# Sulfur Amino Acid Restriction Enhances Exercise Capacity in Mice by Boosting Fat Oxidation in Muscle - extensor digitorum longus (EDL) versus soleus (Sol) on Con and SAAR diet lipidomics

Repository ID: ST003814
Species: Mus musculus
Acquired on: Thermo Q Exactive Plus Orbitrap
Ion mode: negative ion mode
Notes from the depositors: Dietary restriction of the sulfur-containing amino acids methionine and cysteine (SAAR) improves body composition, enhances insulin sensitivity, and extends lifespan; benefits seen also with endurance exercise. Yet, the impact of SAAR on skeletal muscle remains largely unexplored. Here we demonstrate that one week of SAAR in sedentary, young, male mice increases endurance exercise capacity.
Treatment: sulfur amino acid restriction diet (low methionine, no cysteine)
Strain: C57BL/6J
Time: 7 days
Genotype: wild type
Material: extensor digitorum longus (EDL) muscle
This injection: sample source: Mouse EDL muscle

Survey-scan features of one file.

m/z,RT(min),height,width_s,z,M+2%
773.640,13.20,3.5e5,15,-,-
991.936,13.20,2.6e5,11,1,-
451.416,13.20,2.3e5,15,-,-
567.535,13.20,2.1e5,11,-,-
747.259,13.20,2.0e5,11,-,-
617.552,13.20,2.0e5,11,-,-
720.206,13.20,1.7e5,11,-,-
645.581,13.20,1.7e5,7,-,-
742.971,13.22,4.0e5,7,-,-
750.531,13.22,3.7e5,17,1,-
981.766,13.22,3.1e5,12,1,31
771.626,13.22,3.1e5,12,1,-
841.600,13.22,2.2e5,7,1,-
818.609,13.22,1.8e5,8,-,-
813.636,13.22,1.6e5,8,-,-
718.962,13.22,1.5e5,8,-,-
540.276,13.22,1.4e5,7,-,-
595.567,13.22,1.3e5,10,-,-
900.573,13.22,1.2e5,12,-,-
740.499,13.25,8.0e5,10,1,36
690.507,13.25,7.4e5,10,1,-
857.558,13.25,4.0e5,11,-,-
949.766,13.25,3.8e5,15,1,-
801.637,13.25,2.3e5,24,-,-
977.796,13.25,1.3e5,18,-,-
821.644,13.25,1.2e5,21,-,-
816.654,13.25,1.2e5,26,1,-
479.374,13.27,5.3e5,11,1,-
549.416,13.27,4.9e5,10,1,-
800.545,13.27,3.6e5,12,1,-
797.540,13.27,3.5e5,11,1,-
367.322,13.27,3.4e5,10,-,-
772.491,13.27,2.4e5,10,1,-
255.197,13.27,1.4e5,92,-,-
817.533,13.27,1.4e5,18,-,-
533.385,13.27,1.2e5,10,-,-
865.670,13.27,1.1e5,14,-,-
896.562,13.29,5.9e5,14,1,23
824.545,13.29,5.2e5,12,1,-
519.348,13.29,4.7e5,11,1,-
790.516,13.29,3.9e5,14,1,41
425.364,13.29,2.9e5,11,-,-
579.336,13.29,1.8e5,10,-,-
271.228,13.29,1.4e5,42,-,-
489.302,13.29,1.3e5,7,-,-
743.997,13.29,1.3e5,11,-,-
493.263,13.32,5.4e5,11,1,-
670.574,13.32,2.1e5,11,-,-
597.546,13.32,1.3e5,11,-,-
580.339,13.32,1.2e5,8,-,-
694.607,13.32,1.0e5,22,-,-
968.579,13.34,7.4e5,15,1,-
858.564,13.34,3.5e5,18,-,-
643.556,13.34,2.6e5,11,1,-
932.562,13.34,1.9e5,10,-,-
921.565,13.34,1.8e5,18,-,-
525.452,13.34,1.3e5,31,-,-
667.600,13.36,6.8e5,11,1,-
842.497,13.36,4.7e5,10,1,-
547.509,13.36,3.5e5,15,1,-
611.412,13.36,3.2e5,14,1,-
609.438,13.36,1.6e5,25,-,-
817.631,13.36,1.3e5,22,-,-
531.406,13.36,1.3e5,17,-,-
742.667,13.36,1.2e5,26,-,-
855.684,13.36,9.7e4,15,-,-
619.568,13.39,9.0e5,15,1,-
712.493,13.39,8.7e5,17,1,14
693.603,13.39,1.6e5,43,-,-
612.522,13.39,1.3e5,10,-,-
565.521,13.39,1.2e5,19,-,-
733.565,13.39,1.2e5,24,-,-
864.533,13.41,6.3e5,6,-,-
749.534,13.41,3.7e5,11,-,-
866.533,13.41,2.4e5,10,1,-
891.549,13.41,1.9e5,8,-,-
802.638,13.41,1.5e5,24,-,-
522.497,13.41,1.4e5,13,-,-
257.140,13.41,1.2e5,50,-,-
813.597,13.43,5.6e5,21,-,-
874.563,13.43,4.9e5,15,1,-
535.437,13.43,3.5e5,10,-,-
775.619,13.43,2.9e5,43,-,-
565.556,13.43,2.9e5,11,1,-
611.453,13.43,1.9e5,8,1,-
585.503,13.43,1.4e5,8,-,-
616.446,13.43,1.4e5,6,-,-
758.615,13.43,1.3e5,53,-,-
751.646,13.43,1.1e5,28,-,-
831.647,13.43,1.1e5,21,-,-
481.426,13.43,9.9e4,11,-,-
677.610,13.45,3.3e5,18,1,-
922.577,13.45,2.7e5,15,1,-
725.640,13.45,2.2e5,18,-,-
815.647,13.45,1.5e5,10,-,-
257.240,13.45,1.2e5,22,-,-
816.531,13.45,1.0e5,6,-,-
745.610,13.48,7.8e5,15,-,-
522.359,13.48,6.7e5,8,1,-
916.604,13.48,1.9e5,7,-,-
721.643,13.48,1.8e5,21,1,-
489.395,13.48,1.8e5,8,-,-
593.516,13.48,1.7e5,17,-,-
789.634,13.48,1.5e5,26,-,-
768.517,13.50,4.7e5,13,1,-
762.634,13.50,4.6e5,19,-,-
414.374,13.50,3.5e5,10,-,-
578.137,13.50,3.3e5,7,-,-
698.309,13.50,2.8e5,11,1,-
580.133,13.50,2.0e5,6,-,-
492.325,13.50,2.0e5,7,-,-
649.579,13.50,1.2e5,18,-,-
955.846,13.50,1.2e5,18,-,-
313.238,13.50,1.1e5,96,-,-
223.028,13.50,1.1e5,26,-,-
740.589,13.50,9.9e4,19,-,-
776.547,13.52,1.0e6,13,-,-
716.523,13.52,9.0e5,14,1,-
655.422,13.52,8.2e5,21,-,-
220.147,13.52,7.9e5,14,1,-
639.443,13.52,4.8e5,17,-,-
791.256,13.52,3.8e5,14,-,-
662.477,13.52,3.3e5,11,1,-
802.536,13.52,3.2e5,7,1,-
449.254,13.52,3.2e5,10,1,-
790.850,13.52,2.6e5,14,-,-
438.078,13.52,2.5e5,7,-,-
395.244,13.52,1.7e5,14,-,-
803.616,13.52,1.6e5,25,1,-
503.265,13.52,1.4e5,8,-,-
440.075,13.52,1.4e5,6,-,-
739.407,13.52,1.2e5,7,-,-
657.428,13.52,1.1e5,15,-,-
718.614,13.55,5.6e5,60,-,-
791.276,13.55,5.6e5,17,-,-
789.857,13.55,5.5e5,11,-,-
775.551,13.55,5.0e5,11,-,-
793.534,13.55,4.7e5,14,1,16
593.551,13.55,3.5e5,11,1,-
662.329,13.55,3.3e5,10,-,-
814.600,13.55,2.6e5,10,-,-
769.647,13.55,2.0e5,13,-,-
601.427,13.55,1.9e5,14,-,-
633.583,13.55,1.7e5,21,-,-
793.627,13.55,1.6e5,50,1,-
737.673,13.55,1.6e5,11,-,-
467.303,13.55,1.3e5,35,-,-
563.396,13.55,1.3e5,8,-,-
892.522,13.55,1.3e5,10,-,-
545.478,13.55,1.2e5,26,-,-
416.022,13.55,1.0e5,24,-,-
627.443,13.57,5.2e5,21,1,-
453.395,13.57,1.7e5,19,-,-
954.566,13.57,1.4e5,11,1,-
857.595,13.57,1.1e5,10,-,-
519.405,13.57,1.1e5,6,-,-
748.493,13.59,1.1e6,10,1,13
810.544,13.59,1.0e6,14,1,-
656.425,13.59,3.6e5,22,-,-
476.276,13.59,2.4e5,8,-,-
211.134,13.59,1.1e5,11,-,-
703.299,13.62,9.9e5,8,1,-
709.432,13.62,6.6e5,17,1,-
640.304,13.62,4.4e5,8,-,-
718.483,13.62,4.4e5,10,1,-
765.609,13.62,3.8e5,22,-,-
516.288,13.62,2.9e5,10,-,-
733.602,13.62,2.1e5,11,1,-
680.317,13.62,2.1e5,8,-,-
661.506,13.62,1.8e5,10,-,-
496.282,13.62,1.7e5,7,-,-
896.541,13.62,1.4e5,7,-,-
580.396,13.62,1.0e5,18,-,-
479.447,13.62,9.9e4,21,-,-
676.281,13.64,6.6e5,10,1,43
312.291,13.64,5.6e5,10,1,-
757.647,13.64,4.2e5,14,1,-
649.614,13.64,3.7e5,15,1,-
707.620,13.64,2.5e5,24,1,-
880.607,13.64,2.1e5,8,1,-
924.574,13.64,1.5e5,8,-,-
813.517,13.64,1.1e5,7,-,-
676.986,13.64,1.0e5,42,-,-
563.541,13.66,7.4e5,11,1,-
840.621,13.66,4.2e5,7,1,-
439.379,13.66,3.6e5,10,1,-
284.260,13.66,3.4e5,10,-,-
426.338,13.66,2.3e5,7,-,-
886.504,13.66,1.6e5,7,-,-
309.102,13.66,1.5e5,8,-,-
805.611,13.66,1.3e5,7,-,-
966.763,13.66,1.0e5,7,-,-
519.442,13.66,1.0e5,7,-,-
395.389,13.69,6.9e5,61,1,-
407.389,13.69,6.4e5,10,1,-
734.311,13.69,3.7e5,10,1,-
383.353,13.69,3.0e5,25,1,-
915.595,13.69,2.9e5,11,-,-
507.324,13.69,2.7e5,8,-,-
465.431,13.69,1.9e5,32,-,-
